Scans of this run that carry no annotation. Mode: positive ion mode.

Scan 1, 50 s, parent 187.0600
strong (>30%): 127.0390 155.0338
medium (5-30%): 109.0287 123.0806 141.0545 187.0603
weak (<5%): 112.0158 141.0907 151.0752 169.0495 169.0858 170.0966

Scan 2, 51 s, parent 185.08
strong (>30%): 125.0598 153.0546 185.0809
medium (5-30%): 107.0859 109.0652 111.0808 121.1013 125.0961 139.0753 139.1115 149.0960 154.0623 167.1069 170.0570

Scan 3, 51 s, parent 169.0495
strong (>30%): 141.0545 169.0494
medium (5-30%): 109.0287 109.0651 111.0078 111.0442 126.0313 154.0259
weak (<5%): 107.0858 123.0807 151.0752

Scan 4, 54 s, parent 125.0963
strong (>30%): 107.0858 125.0962
medium (5-30%): 105.0702 107.0494 111.0442
weak (<5%): 107.8713 109.0653 110.0364

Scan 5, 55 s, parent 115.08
strong (>30%): 114.9714 115.0755 115.0945
weak (<5%): 115.0389 115.0543

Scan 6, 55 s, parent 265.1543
strong (>30%): 120.0809 166.0862
weak (<5%): 207.0991 242.0567

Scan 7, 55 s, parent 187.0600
strong (>30%): 127.0391 155.0338
medium (5-30%): 109.0286 123.0806 141.0546 187.0601
weak (<5%): 112.0157 141.0907 151.0753 169.0494 169.0859 170.0964

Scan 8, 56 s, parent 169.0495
strong (>30%): 141.0545 169.0494
medium (5-30%): 109.0287 111.0079 126.0312 154.0260
weak (<5%): 111.0442 123.0804 125.0598

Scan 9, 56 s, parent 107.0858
strong (>30%): 105.0702 107.0858
weak (<5%): 105.0451

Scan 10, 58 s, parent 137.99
strong (>30%): 114.9711 137.9868

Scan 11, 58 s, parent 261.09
strong (>30%): 170.0599 188.0705
medium (5-30%): 145.0760 149.0235
weak (<5%): 142.0654 144.0807

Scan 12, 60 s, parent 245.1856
strong (>30%): 125.0962 132.1020 199.1805 245.1862
medium (5-30%): 107.0860 135.0803 189.1120 209.1172 227.1279
weak (<5%): 109.1010 129.1016 163.1120 167.1069 171.1014

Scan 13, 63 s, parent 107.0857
strong (>30%): 105.0702 107.0858
weak (<5%): 105.0449

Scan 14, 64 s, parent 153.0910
strong (>30%): 107.0859 111.0443 125.0598 135.0805 153.0908
medium (5-30%): 109.0651 109.1014 110.0365 111.0807 117.0700 121.0285 125.0960 129.9859 135.1168

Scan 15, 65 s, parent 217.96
strong (>30%): 194.9434
medium (5-30%): 165.0908 176.9326 183.1016 189.0739 212.9537 217.9592
weak (<5%): 135.0032 153.0138 155.1067 171.0630

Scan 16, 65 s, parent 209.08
strong (>30%): 209.0784
medium (5-30%): 107.0857 109.0651 121.1013 123.0804 131.0852 149.0605 149.0957 151.0753 151.1113 167.0701 177.0545 178.0623 194.0571

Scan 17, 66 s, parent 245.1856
strong (>30%): 132.1019 245.1857
medium (5-30%): 125.0964 167.1063 189.1121 199.1797
weak (<5%): 102.0305 120.0805 133.1019 153.0909 209.1173

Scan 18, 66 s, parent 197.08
strong (>30%): 151.0388 179.0701
medium (5-30%): 125.0598 133.1011 135.1165 151.0750 179.1059 197.0805
weak (<5%): 107.0858 109.1015 137.0594 137.0960 151.1116 161.0958

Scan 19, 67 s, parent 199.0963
strong (>30%): 135.0803 140.0466 163.0752 181.0858
medium (5-30%): 107.0856 111.0807 111.1170 121.0648 123.0441 139.0751 142.9817 153.0910 155.0701 199.0964

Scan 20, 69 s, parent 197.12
strong (>30%): 125.0598 151.0389 179.0702
medium (5-30%): 151.0745 179.1060 197.1161
weak (<5%): 107.0859 109.1015 110.0364 133.1013 135.1169 137.0960 149.0598 161.0961

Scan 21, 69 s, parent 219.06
strong (>30%): 195.9432
medium (5-30%): 116.9646 172.9423 177.9328 184.1049 190.0761 190.9521 191.0584 194.9433 201.0022 203.1428 219.0639
weak (<5%): 118.9787 213.9531

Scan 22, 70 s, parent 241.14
strong (>30%): 194.9434 217.9592 241.1408
medium (5-30%): 176.9326
weak (<5%): 107.0858 109.0655 113.0600 123.0806 125.0963 163.0749 165.0906 205.1224 212.9534 223.1323

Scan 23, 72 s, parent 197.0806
strong (>30%): 125.0598 151.0389 179.0702
medium (5-30%): 133.1011 135.1167 137.0961 151.0746 161.0959 179.1061 197.0805
weak (<5%): 107.0859 149.0596 151.1118 182.0571

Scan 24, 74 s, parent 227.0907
strong (>30%): 167.0702
medium (5-30%): 123.0805 155.0701 178.0624 181.0494 181.0857 209.0807 227.0898
weak (<5%): 121.1012 139.0753 140.0469 166.0625 177.0547 209.1148

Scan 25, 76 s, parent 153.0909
strong (>30%): 107.0858 111.0443 125.0598 135.0804 153.0908
medium (5-30%): 107.0496 109.0650 109.1015 110.0363 111.0807 121.0287 125.0960 135.1168
weak (<5%): 117.0702

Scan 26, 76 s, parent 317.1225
strong (>30%): 194.0573 197.0808 209.0806 263.0917
medium (5-30%): 167.0699 170.0573 178.0625 181.0860 182.0571 185.0811 219.1012 221.0807 235.0968 251.0905

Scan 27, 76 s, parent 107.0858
strong (>30%): 105.0702 107.0859
medium (5-30%): 105.0452

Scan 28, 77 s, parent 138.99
strong (>30%): 115.9702
medium (5-30%): 111.0807 121.0287
weak (<5%): 111.0443 114.9712 121.0650 121.1016

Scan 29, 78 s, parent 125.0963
strong (>30%): 107.0859 125.0962
medium (5-30%): 105.0704
weak (<5%): 107.0494 109.0653 110.0370 111.0443

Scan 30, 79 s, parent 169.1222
strong (>30%): 107.0858 109.1014 123.0805 123.1168 151.1116
medium (5-30%): 105.0700 109.0288 109.0651 111.0808 117.9665 133.1012 141.0546 151.0753 169.1219

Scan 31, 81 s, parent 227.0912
strong (>30%): 167.0702
medium (5-30%): 123.0806 139.0752 155.0702 166.0625 178.0623 181.0494 181.0855 195.0650 209.0805 227.0916
weak (<5%): 140.0466 152.0467 209.1149

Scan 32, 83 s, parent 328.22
strong (>30%): 215.1389 229.1544
medium (5-30%): 169.1335 183.1491 197.1283
weak (<5%): 116.0710 126.0554 185.1644 199.0214 211.1440 328.2218

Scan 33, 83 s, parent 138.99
strong (>30%): 115.9703
medium (5-30%): 111.0808 121.0285
weak (<5%): 111.0446 114.9713 121.0649 121.1013

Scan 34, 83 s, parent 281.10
strong (>30%): 204.0779 220.0726 221.0807 235.0963 263.0918
medium (5-30%): 181.0847 191.0701 209.0811 219.0658 223.0948 234.0890 248.0663 250.0831 281.1017

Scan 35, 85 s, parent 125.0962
strong (>30%): 107.0858 125.0962
weak (<5%): 105.0704 107.0495 109.0651 110.0365 111.0441

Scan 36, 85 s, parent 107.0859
strong (>30%): 105.0701 107.0858
weak (<5%): 105.0450

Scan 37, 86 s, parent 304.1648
strong (>30%): 188.0705 205.0971
medium (5-30%): 127.0868 130.0650 132.0807 144.0808 146.0599 159.0916 170.0596 287.1383
weak (<5%): 111.1172

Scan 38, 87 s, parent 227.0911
strong (>30%): 167.0702
medium (5-30%): 123.0806 140.0469 151.1116 155.0703 166.0625 178.0625 181.0495 181.0855 195.0645 209.0807 209.1143 227.0907
weak (<5%): 177.0544

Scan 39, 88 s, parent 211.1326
strong (>30%): 109.0651 133.1012 135.0804 151.1117 153.0909 169.1222 200.9185
medium (5-30%): 107.0860 109.1014 125.0599 175.1116 190.9334 193.1221 211.1313

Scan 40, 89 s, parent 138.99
strong (>30%): 115.9702
medium (5-30%): 121.0285
weak (<5%): 111.0805 114.9710 121.0644 121.1013

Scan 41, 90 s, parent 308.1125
strong (>30%): 130.0651 244.0965
medium (5-30%): 118.0652 158.0600 172.0754 262.1071 308.1135
weak (<5%): 156.0804 160.0754 168.0801 184.0758 198.0910 214.0862 226.0858

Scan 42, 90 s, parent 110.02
strong (>30%): 103.1000

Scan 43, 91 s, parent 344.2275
strong (>30%): 133.0859
medium (5-30%): 177.1124 185.1648
weak (<5%): 165.8860 175.2063 239.1476 327.2010

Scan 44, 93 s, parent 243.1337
strong (>30%): 132.1019 197.1284
medium (5-30%): 129.0659 141.0658 207.1377 243.1340
weak (<5%): 107.0859 109.0651 123.0804 139.9820 144.1018 149.0963 196.9384 225.1234

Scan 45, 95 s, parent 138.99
strong (>30%): 115.9702
medium (5-30%): 121.0287 121.1010
weak (<5%): 111.0444 111.0808 114.9712 121.0651

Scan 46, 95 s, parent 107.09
strong (>30%): 105.0702
medium (5-30%): 105.0452
weak (<5%): 104.1026

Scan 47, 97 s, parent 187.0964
strong (>30%): 123.0806
medium (5-30%): 105.0702 141.0909 151.0753 158.0962 169.0858 170.0963 187.0961

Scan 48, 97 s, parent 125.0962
strong (>30%): 107.0858 125.0962
medium (5-30%): 105.0702
weak (<5%): 109.0649

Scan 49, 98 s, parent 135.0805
strong (>30%): 107.0858 135.0805
medium (5-30%): 105.0702 107.0496
weak (<5%): 109.0651 116.9668 117.0699 119.0854

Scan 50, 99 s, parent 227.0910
strong (>30%): 155.0702 167.0702 181.0493
medium (5-30%): 123.0441 123.0807 140.0467 149.0596 177.0541 209.0806 227.0917
weak (<5%): 121.1016 151.1115 181.0840 209.1142

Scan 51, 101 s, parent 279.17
strong (>30%): 120.0809 149.0232
weak (<5%): 103.0544 132.1020 166.0863

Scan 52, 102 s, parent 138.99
strong (>30%): 115.9702
medium (5-30%): 121.0286 121.1012
weak (<5%): 111.0441 111.0808 114.9711 121.0651

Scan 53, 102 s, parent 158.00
strong (>30%): 106.9922 125.0026
medium (5-30%): 111.9685
weak (<5%): 102.0919 158.0028

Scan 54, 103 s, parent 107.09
strong (>30%): 105.0701
medium (5-30%): 105.0454

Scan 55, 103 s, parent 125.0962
strong (>30%): 107.0858 125.0962
medium (5-30%): 105.0704
weak (<5%): 107.0493 109.0651

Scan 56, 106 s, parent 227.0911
strong (>30%): 155.0701 167.0701 181.0494
medium (5-30%): 123.0440 123.0805 140.0466 151.1115 177.0545 209.0806 227.0909
weak (<5%): 109.1013 125.0963 133.1010 149.0595

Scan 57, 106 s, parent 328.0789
strong (>30%): 328.0788
medium (5-30%): 199.0211 215.1387
weak (<5%): 102.9839 116.0706 129.1700 129.9519 131.1388 169.1336 183.1489 197.0052 211.1425 229.1542

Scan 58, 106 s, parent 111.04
strong (>30%): 111.0807
medium (5-30%): 111.0442
weak (<5%): 111.1178

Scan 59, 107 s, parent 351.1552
strong (>30%): 130.0650
medium (5-30%): 121.9272 181.7828 292.1807 293.1342

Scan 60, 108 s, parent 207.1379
strong (>30%): 149.0961 207.1378
medium (5-30%): 105.0703 107.0858 119.0859 121.1014 123.0805 137.0960 147.0805 147.1170 161.0960 161.1324 165.1270 189.1273

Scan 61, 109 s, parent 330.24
strong (>30%): 185.1648
medium (5-30%): 171.1490 213.1596 217.1553
weak (<5%): 199.1439 231.1705

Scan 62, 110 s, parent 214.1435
strong (>30%): 155.1067 196.1327 214.1434
medium (5-30%): 130.0650 154.1226 168.1387 179.1061 190.9854 196.1705 197.1178
weak (<5%): 109.1016 127.0072 137.0963 178.0925

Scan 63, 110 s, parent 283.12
strong (>30%): 265.1407
weak (<5%): 247.1324

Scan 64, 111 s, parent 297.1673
strong (>30%): 297.1668
medium (5-30%): 281.0518 283.0304
weak (<5%): 133.0649 153.0906 207.0983 237.1098 255.9104 266.9970 273.9197 279.1185

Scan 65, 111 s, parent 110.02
strong (>30%): 100.7456

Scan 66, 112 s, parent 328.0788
strong (>30%): 328.0788
medium (5-30%): 199.0212 215.1389
weak (<5%): 183.1492 197.0052 211.1441

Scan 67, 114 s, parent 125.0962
strong (>30%): 107.0858 125.0962
weak (<5%): 105.0701 107.0494 109.0650 116.1222

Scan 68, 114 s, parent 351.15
strong (>30%): 130.0650
medium (5-30%): 116.0714 133.1609 209.8320 239.1062 261.7118 283.0965 293.1357 315.1242 333.1670

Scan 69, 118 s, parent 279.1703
strong (>30%): 120.0809 166.0861
medium (5-30%): 149.0232
weak (<5%): 132.1017 279.1676

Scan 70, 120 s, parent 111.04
strong (>30%): 111.0443 111.0807
weak (<5%): 111.1081

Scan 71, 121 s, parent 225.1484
strong (>30%): 119.0858 121.1014 123.0806 139.0752 149.0960 161.1324 207.1378
medium (5-30%): 107.0858 109.0651 125.0962 137.0960 165.1273 167.1065 189.1275

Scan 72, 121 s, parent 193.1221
strong (>30%): 105.0704 107.0859 119.0854 133.1012 135.0806 147.1168 157.1009 169.9729 175.1116 193.1221
medium (5-30%): 133.0648 147.0802 151.1117 161.0599

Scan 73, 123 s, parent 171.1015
strong (>30%): 107.0858 125.0962 143.1067
medium (5-30%): 101.0964 111.0443 111.0808 135.0804 135.1167 153.0910 153.1275 171.1007
weak (<5%): 109.0651 109.1015 117.0701

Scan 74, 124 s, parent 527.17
strong (>30%): 162.0371 527.1731
medium (5-30%): 181.0496 220.0705 221.0783 329.0838 383.1306 465.1726 467.1514
weak (<5%): 185.0417 267.0839 283.1514 425.1411 509.1635

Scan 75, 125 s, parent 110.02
strong (>30%): 110.0603 110.1049
medium (5-30%): 110.0681

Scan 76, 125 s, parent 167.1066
strong (>30%): 105.0339 107.0859 109.0651 121.1014 149.0961 167.1066
medium (5-30%): 105.0702 123.0807 125.0963 131.0856 149.0601
weak (<5%): 139.1118 143.9751 149.0234

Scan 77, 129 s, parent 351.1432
strong (>30%): 239.1064 255.1009 283.0959 315.1224 351.1401
medium (5-30%): 167.0701 205.0857 209.0951 211.1109 227.1064 237.0911 241.0536 303.1232 333.1677

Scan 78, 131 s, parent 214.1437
strong (>30%): 155.1065 214.1436
medium (5-30%): 109.1014 154.1225 179.1062 197.1173
weak (<5%): 111.0805 122.1052 133.1009 137.0956 138.0999 161.0963 196.0954 196.1333

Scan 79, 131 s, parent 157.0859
strong (>30%): 111.0808 157.0844
medium (5-30%): 121.0648 139.0753 139.1117

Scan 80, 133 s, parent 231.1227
strong (>30%): 111.0807 121.1013 149.0961 157.0859 167.1065 175.0963 213.1118 231.1215
medium (5-30%): 107.0858 129.0910 131.0856 139.0752 139.1116 185.1174

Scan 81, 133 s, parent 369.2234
strong (>30%): 369.2249
medium (5-30%): 351.2141
weak (<5%): 152.0566 175.0393 177.0544 207.0646 351.1768

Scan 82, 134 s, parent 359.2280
strong (>30%): 217.0745 235.0851
medium (5-30%): 141.1022 155.1174 166.0863 183.1127 187.1072 199.0640 200.1393 211.1077 212.0916 228.1339 229.1182 246.1445

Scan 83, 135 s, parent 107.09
strong (>30%): 105.0702
medium (5-30%): 105.0453

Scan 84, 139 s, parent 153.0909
strong (>30%): 107.0859 111.0807 125.0962 135.0805 153.0909
medium (5-30%): 107.0496 109.0651 109.1015 111.0444 117.0701 121.0288 125.0598 135.1169
weak (<5%): 105.0703

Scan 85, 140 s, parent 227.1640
strong (>30%): 109.1015 123.0806 125.0962 127.1118 151.1117 167.0702 209.1537
medium (5-30%): 107.0859 121.1013 127.0754 133.1012 149.1323 173.1324 191.1428

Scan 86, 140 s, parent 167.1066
strong (>30%): 105.0338
medium (5-30%): 107.0858 109.0651 121.1013 125.0961 131.0855 139.1119 143.9748 149.0233 149.0456 149.0587 149.0960 149.1322 167.1065

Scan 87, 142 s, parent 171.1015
strong (>30%): 107.0859 125.0962
medium (5-30%): 101.0964 111.0807 135.0803 171.1008
weak (<5%): 117.0702 153.0907

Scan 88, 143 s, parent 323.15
strong (>30%): 323.1467
medium (5-30%): 305.1354
weak (<5%): 107.0856 109.0653 111.0809 121.1017 123.0422 135.0809 137.0457 149.0963 195.1017 265.1043 287.1264 305.1646

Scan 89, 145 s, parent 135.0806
strong (>30%): 107.0858 135.0804
medium (5-30%): 105.0704 107.0493 109.0651 115.0545 117.0700
weak (<5%): 109.1017 119.0855

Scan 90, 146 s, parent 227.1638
strong (>30%): 109.1014 123.0805 125.0961 151.1116 209.1535
medium (5-30%): 107.0858 121.1013 127.0754 127.1118 133.1011 149.1323 169.1221 173.1324 191.1428

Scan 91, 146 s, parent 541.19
strong (>30%): 541.1884
medium (5-30%): 151.0388 181.0496 329.0838 397.1462 479.1887 481.1689 523.2718
weak (<5%): 185.0420 217.0836 234.0867 235.0938 267.0828 523.1872

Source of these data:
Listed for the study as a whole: Homo sapiens, Felis catus
Acquired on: qExactive
Sample: method: C18 reversed phase, positive mode, QExactive, data-dependent MS/MS; extract: 70% methanol swab extract
Project: Fermentation Festival Samples GNPS
Keywords: Fermentation
